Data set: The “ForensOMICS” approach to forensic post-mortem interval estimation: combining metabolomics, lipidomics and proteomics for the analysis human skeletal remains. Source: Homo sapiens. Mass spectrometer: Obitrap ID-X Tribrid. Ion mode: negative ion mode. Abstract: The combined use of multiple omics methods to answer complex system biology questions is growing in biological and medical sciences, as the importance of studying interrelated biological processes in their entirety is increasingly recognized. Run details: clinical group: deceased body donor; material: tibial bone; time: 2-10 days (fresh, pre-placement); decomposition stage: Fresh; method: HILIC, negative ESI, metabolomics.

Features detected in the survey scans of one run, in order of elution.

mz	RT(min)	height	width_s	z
673.392	8.20	3.9e4	24	-
681.504	8.20	3.8e4	4	-
494.358	8.21	1.6e5	184	-
956.704	8.21	1.5e5	38	-
769.579	8.21	1.1e5	5	1
917.707	8.21	9.6e4	5	-
733.438	8.21	7.1e4	29	-
854.597	8.21	6.4e4	6	-
791.562	8.21	4.8e4	5	-
633.341	8.21	4.3e4	12	-
719.577	8.21	4.2e4	8	-
996.773	8.21	3.9e4	18	-
489.284	8.21	3.8e4	8	-
957.735	8.22	2.1e5	12	-
783.560	8.22	1.0e5	4	1
942.561	8.22	7.2e4	5	-
930.706	8.22	7.1e4	25	-
875.660	8.22	5.0e4	14	-
957.692	8.22	4.4e4	10	-
1013.682	8.22	4.2e4	9	-
370.158	8.22	3.9e4	30	-
709.560	8.23	2.2e5	5	1
563.339	8.23	1.6e5	5	1
880.552	8.23	4.1e4	4	-
891.652	8.24	1.9e5	6	-
1014.706	8.24	1.6e5	6	1
885.565	8.24	1.2e5	5	1
726.542	8.24	8.7e4	6	1
609.344	8.24	7.4e4	6	1
1081.863	8.24	5.4e4	5	-
1183.949	8.24	4.8e4	5	1
1036.725	8.24	4.2e4	6	-
958.739	8.25	1.5e5	10	-
965.612	8.25	9.2e4	3	1
416.282	8.25	8.6e4	43	-
915.651	8.25	7.4e4	6	-
936.543	8.25	4.8e4	5	-
953.552	8.25	3.9e4	4	-
898.631	8.26	1.7e5	5	-
873.564	8.26	9.6e4	5	-
773.567	8.26	8.8e4	4	1
832.648	8.26	8.0e4	3	-
1069.864	8.26	7.2e4	3	1
867.547	8.26	7.0e4	4	1
477.341	8.26	5.3e4	53	-
787.567	8.26	4.3e4	14	-
840.563	8.26	4.3e4	18	-
622.539	8.26	4.1e4	7	-
875.621	8.27	1.3e5	8	1
1082.867	8.27	5.0e4	4	-
826.565	8.27	4.7e4	5	-
800.549	8.27	4.4e4	5	-
849.675	8.27	3.8e4	8	-
1196.952	8.27	3.7e4	6	-
933.582	8.28	9.4e4	5	1
757.676	8.28	5.7e4	6	-
895.645	8.28	5.4e4	5	-
1048.730	8.28	4.8e4	23	-
953.761	8.28	4.1e4	5	-
1018.719	8.28	3.9e4	3	-
763.457	8.28	3.9e4	7	-
821.566	8.29	1.7e5	6	1
901.638	8.29	8.2e4	8	1
1030.543	8.29	5.1e4	5	-
962.555	8.30	1.3e5	6	-
939.599	8.30	1.3e5	5	1
968.574	8.30	1.1e5	6	1
793.596	8.30	1.1e5	5	1
948.656	8.30	1.0e5	6	1
861.579	8.30	9.1e4	5	1
848.626	8.30	8.3e4	11	1
827.638	8.30	6.3e4	10	1
1001.569	8.30	5.5e4	3	-
889.550	8.30	5.2e4	15	-
890.558	8.30	5.0e4	5	-
905.629	8.30	4.9e4	5	-
763.852	8.30	4.1e4	4	-
757.559	8.30	3.7e4	13	-
823.588	8.31	1.5e5	5	1
1062.742	8.31	1.3e5	11	-
781.579	8.31	1.0e5	6	1
743.600	8.31	1.0e5	4	-
881.630	8.31	9.0e4	18	-
1098.886	8.31	5.1e4	5	-
1167.918	8.32	1.3e5	6	-
877.590	8.32	7.0e4	5	1
1169.924	8.32	6.3e4	6	-
970.750	8.32	5.9e4	6	-
1064.746	8.32	5.1e4	10	-
1032.739	8.32	5.1e4	6	-
798.422	8.32	3.8e4	4	-
795.633	8.34	2.0e5	5	-
985.612	8.34	1.4e5	6	-
908.724	8.34	9.9e4	21	-
1053.599	8.34	6.5e4	6	1
377.256	8.34	5.1e4	7	-
969.635	8.34	5.1e4	4	-
1088.756	8.35	1.0e5	6	-
519.388	8.35	8.5e4	32	-
909.702	8.35	6.9e4	11	-
690.390	8.35	4.8e4	28	-
1016.713	8.35	4.0e4	3	-
688.389	8.36	1.5e5	52	-
891.689	8.36	1.4e5	6	1
789.535	8.36	1.2e5	2	-
789.708	8.36	9.7e4	4	-
849.604	8.36	8.4e4	9	1
887.594	8.36	7.1e4	6	1
790.403	8.36	5.1e4	15	-
491.315	8.36	4.7e4	39	-
769.614	8.37	1.3e5	7	-
987.565	8.37	1.2e5	4	-
929.702	8.37	1.0e5	19	-
1194.937	8.37	9.7e4	5	-
974.673	8.37	8.4e4	6	-
913.609	8.37	8.4e4	7	1
986.695	8.37	7.8e4	5	-
796.635	8.37	7.7e4	6	1
1059.618	8.37	6.0e4	6	-
1002.691	8.37	5.4e4	20	-
844.632	8.37	5.4e4	5	-
709.560	8.38	1.2e5	5	-
820.615	8.38	9.0e4	4	-
643.374	8.38	8.6e4	64	-
975.676	8.38	8.4e4	12	1
986.616	8.38	8.2e4	7	-
1089.758	8.38	7.9e4	4	-
1046.711	8.38	6.9e4	5	-
1184.952	8.38	4.9e4	3	-
960.600	8.38	4.0e4	4	-
1055.554	8.38	4.0e4	3	-
1059.728	8.39	1.5e5	7	1
819.612	8.39	9.3e4	6	-
1033.602	8.39	5.7e4	2	-
1033.712	8.40	1.5e5	35	-
655.494	8.40	1.4e5	5	1
770.620	8.40	6.7e4	9	-
960.676	8.40	5.5e4	6	-
1101.698	8.40	4.8e4	4	-
642.376	8.40	1.8e5	78	-
985.693	8.40	1.0e5	9	-
773.567	8.40	8.3e4	3	-
959.597	8.40	7.6e4	6	-
873.566	8.40	7.1e4	4	-
1183.949	8.40	7.0e4	3	-
1069.864	8.40	6.1e4	4	-
1019.697	8.40	5.0e4	6	-
1049.699	8.40	3.9e4	6	-
627.473	8.41	1.1e5	7	1
611.486	8.41	4.0e4	5	-
1168.921	8.42	1.1e5	5	1
883.640	8.42	9.9e4	19	-
868.651	8.42	9.2e4	21	-
1020.698	8.42	8.6e4	14	-
1063.743	8.42	7.3e4	6	-
856.615	8.42	5.7e4	5	-
832.450	8.42	4.5e4	25	-
862.642	8.42	3.7e4	8	-
952.672	8.42	3.7e4	12	-
775.570	8.42	3.7e4	6	-
967.567	8.43	1.6e5	5	-
821.565	8.43	1.6e5	5	-
961.550	8.43	1.4e5	6	-
598.539	8.43	1.3e5	6	-
759.575	8.43	1.2e5	8	1
1097.884	8.43	1.0e5	8	1
682.511	8.43	8.3e4	10	-
1001.689	8.43	6.8e4	15	-
1017.759	8.43	6.4e4	8	-
1029.538	8.43	6.1e4	6	-
911.538	8.43	4.3e4	5	-
883.554	8.43	4.2e4	5	-
1035.555	8.43	4.1e4	6	-
637.502	8.44	9.4e4	10	1
948.659	8.44	8.3e4	4	-
877.590	8.44	7.8e4	4	1
861.574	8.44	6.8e4	4	-
700.410	8.44	3.8e4	8	-
446.261	8.45	3.7e4	35	-
907.720	8.46	1.6e5	11	-
599.542	8.46	5.7e4	5	-
983.552	8.46	4.1e4	3	-
681.508	8.47	1.7e5	12	-
568.528	8.47	1.3e5	5	-
993.582	8.47	1.0e5	6	1
757.559	8.47	9.6e4	7	1
1193.934	8.47	9.3e4	4	-
1023.729	8.47	8.5e4	27	1
903.605	8.47	7.5e4	5	1
1089.759	8.47	7.3e4	2	-
1055.553	8.47	7.0e4	5	-
915.564	8.47	5.0e4	5	1
874.604	8.47	4.9e4	12	-
1045.708	8.47	4.8e4	6	-
606.321	8.47	4.0e4	8	-
489.342	8.47	4.0e4	5	-
987.565	8.48	1.3e5	5	1
847.579	8.48	1.2e5	6	1
1037.693	8.48	4.7e4	7	-
919.580	8.49	2.0e5	6	1
